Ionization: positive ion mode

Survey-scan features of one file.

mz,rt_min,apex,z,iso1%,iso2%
618.583,14.98,2.6e1,-,-,-
241.883,14.98,2.0e1,-,-,-
621.612,14.98,2.0e1,-,-,-
617.579,14.98,1.5e1,-,-,-
229.144,14.98,1.1e1,-,-,-
642.480,14.99,2.8e1,-,-,-
647.433,14.99,2.3e1,-,-,-
453.782,14.99,2.3e1,-,-,-
313.904,14.99,2.1e1,-,-,-
113.967,14.99,1.4e1,-,-,-
530.470,14.99,1.3e1,-,-,-
501.365,14.99,1.1e1,-,-,-
643.579,14.99,1.1e1,-,-,-
178.986,14.99,1.0e1,-,-,-
512.508,15.00,2.6e1,-,-,-
498.500,15.00,1.8e1,-,-,-
511.504,15.00,1.5e1,-,-,-
284.913,15.01,4.8e1,-,-,-
581.571,15.01,1.9e1,-,-,-
480.452,15.01,1.8e1,-,-,-
551.520,15.01,1.7e1,-,-,-
124.965,15.01,1.0e1,-,-,-
538.532,15.02,3.3e1,-,-,-
560.513,15.02,2.8e1,-,-,-
594.584,15.02,2.4e1,-,-,-
492.445,15.02,1.6e1,-,-,-
478.436,15.02,1.5e1,-,-,-
625.635,15.02,1.4e1,-,-,-
556.473,15.02,1.1e1,-,-,-
508.484,15.03,3.8e1,-,-,-
550.523,15.03,3.3e1,-,-,-
592.573,15.03,2.8e1,-,-,-
156.991,15.03,2.0e1,-,-,-
678.694,15.03,1.5e1,-,-,-
533.475,15.03,1.3e1,-,-,-
311.260,15.03,1.1e1,-,-,-
606.602,15.04,3.3e1,-,-,-
508.273,15.04,3.2e1,-,-,-
506.476,15.04,2.4e1,-,-,-
664.644,15.04,2.0e1,-,-,-
518.479,15.04,1.9e1,-,-,-
608.616,15.04,3.5e1,-,-,-
604.580,15.04,2.9e1,-,-,-
546.503,15.04,2.3e1,-,-,-
506.248,15.04,2.1e1,-,-,-
556.561,15.04,1.4e1,-,-,-
125.969,15.04,1.3e1,-,-,-
657.604,15.04,1.2e1,-,-,-
245.883,15.05,4.4e1,-,-,-
494.464,15.05,2.5e1,-,-,-
610.625,15.05,2.4e1,-,-,-
111.974,15.05,1.6e1,-,-,-
113.515,15.05,1.6e1,-,-,-
604.571,15.06,3.1e1,1,52,-
598.455,15.06,3.1e1,1,40,-
167.988,15.06,1.6e1,-,-,-
603.572,15.06,1.4e1,-,-,-
690.685,15.06,1.3e1,-,-,-
513.527,15.06,1.1e1,-,-,-
603.406,15.07,2.8e1,-,-,-
600.545,15.07,1.9e1,-,-,-
591.563,15.07,1.8e1,-,-,-
688.660,15.07,1.4e1,-,-,-
247.878,15.07,1.2e1,-,-,-
136.020,15.07,9.2e0,-,-,-
165.992,15.08,5.2e1,-,-,-
564.538,15.08,4.9e1,-,-,-
522.499,15.08,4.1e1,-,-,-
538.534,15.08,3.7e1,-,-,-
578.560,15.08,3.1e1,-,-,-
559.381,15.08,2.7e1,-,-,-
644.601,15.08,2.2e1,-,-,-
642.596,15.08,1.9e1,-,-,-
470.474,15.08,1.9e1,-,-,-
539.526,15.08,1.5e1,-,-,-
718.703,15.08,1.2e1,-,-,-
519.475,15.08,9.1e0,-,-,-
580.577,15.09,3.7e1,-,-,-
114.015,15.09,3.1e1,-,-,-
506.464,15.09,2.4e1,-,-,-
509.479,15.09,1.7e1,-,-,-
207.016,15.09,1.6e1,-,-,-
521.489,15.09,1.6e1,-,-,-
608.605,15.09,3.6e1,-,-,-
577.549,15.09,2.0e1,-,-,-
652.660,15.09,1.7e1,-,-,-
535.490,15.09,1.6e1,-,-,-
497.484,15.09,1.3e1,-,-,-
629.592,15.09,9.1e0,-,-,-
142.989,15.10,4.5e1,-,-,-
554.565,15.10,3.7e1,-,-,-
508.267,15.10,3.3e1,-,-,-
537.512,15.10,1.9e1,-,-,-
672.637,15.10,1.8e1,-,-,-
637.663,15.10,1.4e1,-,-,-
485.280,15.10,1.3e1,-,-,-
559.375,15.11,3.3e1,-,-,-
674.654,15.11,2.5e1,-,-,-
156.993,15.11,2.4e1,-,-,-
563.527,15.11,2.1e1,-,-,-
